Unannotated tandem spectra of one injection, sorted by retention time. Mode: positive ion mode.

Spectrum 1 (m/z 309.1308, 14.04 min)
ions = [(80.951,9.59),(82.945,18.36),(123.115,7.67),(140.977,5.48),(142.927,7.12),(166.099,3.84),(184.856,5.21),(184.891,5.21),(184.979,4.93),(192.066,4.93),(195.075,13.70),(199.986,5.48),(220.173,4.93),(239.138,5.21),(244.072,6.85),(257.982,5.48),(288.022,7.12),(291.037,6.57),(307.154,10.96),(309.131,100.00)]

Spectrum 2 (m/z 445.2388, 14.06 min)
ions = [(80.948,7.31),(107.960,3.83),(132.091,4.52),(137.061,2.26),(149.024,3.65),(184.892,7.31),(190.902,3.83),(215.038,5.39),(240.153,3.31),(240.847,6.26),(251.162,4.52),(255.055,2.09),(276.955,3.13),(297.910,4.00),(298.070,2.09),(314.298,2.96),(328.955,3.31),(341.211,7.65),(346.970,3.31),(358.193,5.39),(397.162,3.31),(399.230,8.87),(402.720,3.83),(404.943,3.13),(427.375,5.91),(443.292,16.52),(443.335,14.09),(443.433,3.31),(445.242,100.00)]

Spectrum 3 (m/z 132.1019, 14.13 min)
ions = [(86.098,100.00),(88.005,14.45),(91.003,13.85),(97.011,22.29),(106.010,22.89),(109.017,15.06),(110.015,18.07),(112.020,18.07),(119.017,29.52),(121.968,34.94),(132.099,91.55)]

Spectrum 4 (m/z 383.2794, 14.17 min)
ions = [(87.044,10.00),(148.937,5.94),(156.039,7.50),(216.924,9.69),(219.002,7.19),(221.187,3.44),(260.949,10.63),(284.114,5.00),(317.124,5.31),(340.946,4.38),(358.960,5.31),(380.748,3.75),(381.240,5.62),(383.280,100.00)]

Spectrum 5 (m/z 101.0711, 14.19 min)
ions = [(100.016,9.28),(101.070,100.00),(101.102,11.08)]

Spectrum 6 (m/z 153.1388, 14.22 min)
ions = [(124.082,6.54),(133.929,5.92),(153.137,100.00)]

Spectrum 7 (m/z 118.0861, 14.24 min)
ions = [(76.933,4.18),(118.087,100.00)]

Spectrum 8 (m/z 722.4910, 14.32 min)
ions = [(495.267,5.10),(607.390,5.02),(663.453,10.97),(664.457,4.03),(685.435,100.00),(686.438,23.18)]

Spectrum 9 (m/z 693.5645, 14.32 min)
ions = [(81.069,1.02),(87.043,2.84),(145.086,2.87),(151.094,1.09),(175.133,2.21),(205.132,1.25),(244.168,1.25),(248.160,1.32),(265.180,1.25),(292.065,1.25),(309.681,1.16),(313.274,1.25),(333.323,1.12),(353.257,1.52),(363.289,1.09),(429.266,0.96),(461.326,0.99),(495.289,1.42),(509.803,1.19),(551.189,1.19),(554.881,1.12),(607.377,1.59),(607.412,1.59),(612.910,0.99),(652.489,0.96),(652.954,1.06),(664.456,1.29),(665.454,0.99),(667.430,1.32),(682.953,1.19),(689.473,1.16),(690.442,1.98),(690.670,1.39),(691.463,10.27),(691.998,2.05),(693.565,100.00)]

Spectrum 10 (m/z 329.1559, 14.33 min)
ions = [(90.975,15.28),(135.006,11.46),(158.966,13.06),(162.906,7.32),(230.879,4.46),(239.216,7.32),(263.890,6.37),(283.155,5.73),(287.302,5.10),(295.238,7.64),(307.163,6.69),(327.165,4.46),(329.157,100.00)]

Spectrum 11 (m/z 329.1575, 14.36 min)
ions = [(90.977,20.25),(158.967,10.33),(160.968,7.85),(230.887,8.26),(239.234,14.05),(245.875,9.92),(263.884,11.16),(266.889,9.09),(281.904,5.37),(286.314,6.20),(329.153,100.00)]

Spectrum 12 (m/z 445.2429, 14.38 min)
ions = [(80.947,5.71),(145.001,9.23),(175.150,5.05),(183.060,5.27),(191.143,5.27),(224.065,5.71),(231.027,4.83),(248.068,4.61),(250.086,4.83),(264.096,5.05),(268.069,5.71),(317.114,5.49),(335.176,5.05),(352.686,17.58),(353.188,10.99),(353.680,17.80),(354.678,5.27),(357.187,5.05),(376.978,5.71),(381.444,5.49),(388.796,9.45),(389.739,7.25),(390.192,5.27),(390.221,10.11),(390.712,10.33),(391.217,7.03),(391.704,7.47),(399.236,9.23),(400.238,9.67),(401.217,5.49),(402.696,5.05),(403.204,9.23),(405.335,5.05),(437.930,5.27),(443.337,25.71),(445.241,100.00)]

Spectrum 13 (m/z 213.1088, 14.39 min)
ions = [(97.102,33.18),(126.053,10.90),(130.087,41.70),(131.072,11.38),(152.103,11.38),(170.116,5.21),(175.087,9.48),(213.109,100.00)]

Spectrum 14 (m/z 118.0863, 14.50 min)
ions = [(101.057,5.88),(118.087,100.00)]

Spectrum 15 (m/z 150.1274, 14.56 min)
ions = [(80.941,3.77),(91.051,4.71),(123.044,5.27),(135.096,3.58),(136.105,5.27),(150.126,100.00)]

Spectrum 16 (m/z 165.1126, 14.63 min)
ions = [(80.052,38.45),(83.062,27.69),(84.058,32.30),(124.086,36.92),(125.083,38.45),(125.109,32.30),(138.989,21.54),(146.060,33.84),(147.090,81.53),(148.085,33.84),(149.084,32.30),(165.114,100.00)]

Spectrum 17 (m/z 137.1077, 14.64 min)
ions = [(95.062,18.79),(119.059,9.40),(120.078,11.41),(137.108,100.00)]

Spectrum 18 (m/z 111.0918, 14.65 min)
ions = [(88.004,74.46),(97.009,100.00),(98.008,62.50),(100.014,48.44),(106.015,50.54),(111.090,70.31)]

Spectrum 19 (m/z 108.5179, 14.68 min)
ions = [(87.004,19.53),(96.007,7.10),(96.998,17.16),(97.007,19.53),(98.014,100.00),(106.009,23.67),(107.015,16.56)]

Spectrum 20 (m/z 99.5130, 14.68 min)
ions = [(78.998,13.65),(88.005,60.69),(89.003,5.62),(97.010,100.00),(98.007,27.12)]

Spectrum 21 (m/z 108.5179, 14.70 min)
ions = [(77.998,6.10),(79.943,8.84),(84.084,6.10),(86.004,9.75),(86.947,11.28),(87.005,28.34),(88.003,5.49),(89.008,9.75),(90.904,5.49),(95.015,9.45),(96.010,58.54),(96.039,11.89),(97.011,12.19),(97.946,17.69),(98.015,100.00),(99.012,14.03),(105.018,9.75),(106.015,18.60),(107.017,27.73)]

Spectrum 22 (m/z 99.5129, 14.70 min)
ions = [(88.005,34.89),(89.003,5.31),(97.010,100.00),(98.008,13.24)]

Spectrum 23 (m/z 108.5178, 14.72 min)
ions = [(77.998,11.13),(86.005,5.39),(87.005,100.00),(88.004,5.39),(95.009,5.22),(95.980,5.04),(96.010,87.30),(97.949,4.35),(97.984,7.82),(98.015,64.89),(100.027,4.00),(100.948,5.57),(102.859,8.00)]

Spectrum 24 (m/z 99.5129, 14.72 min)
ions = [(79.997,4.92),(87.005,15.71),(88.005,38.79),(88.027,6.56),(89.004,4.10),(90.010,6.15),(90.948,16.39),(92.909,4.51),(96.009,16.81),(97.011,100.00),(97.109,4.37),(98.011,14.61)]

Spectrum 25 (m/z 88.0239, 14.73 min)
ions = [(77.994,100.00),(79.000,84.85),(86.009,72.73)]

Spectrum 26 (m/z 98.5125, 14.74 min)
ions = [(87.005,100.00),(87.074,4.81),(88.005,28.34),(90.006,5.88),(90.950,4.54),(95.013,7.22),(96.009,83.94),(96.109,6.68),(97.012,86.38)]

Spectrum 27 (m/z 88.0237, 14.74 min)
ions = [(85.003,100.00),(86.004,28.95)]

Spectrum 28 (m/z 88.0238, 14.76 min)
ions = [(77.106,100.00),(78.000,52.84),(78.054,62.27),(78.104,22.65),(85.002,75.52),(86.008,96.28)]

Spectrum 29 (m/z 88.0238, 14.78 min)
ions = [(77.999,100.00),(82.999,36.10),(86.007,55.18),(88.024,17.52)]

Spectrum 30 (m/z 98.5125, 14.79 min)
ions = [(78.000,6.43),(87.005,100.00),(90.947,5.10),(95.013,5.84),(96.010,92.14),(97.009,4.71)]

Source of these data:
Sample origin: Mus musculus
Acquired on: maXis
Preparation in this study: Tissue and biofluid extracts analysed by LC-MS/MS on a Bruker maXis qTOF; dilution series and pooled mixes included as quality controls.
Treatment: poly I:C, no Streptococcus
Material: cecum
Dataset: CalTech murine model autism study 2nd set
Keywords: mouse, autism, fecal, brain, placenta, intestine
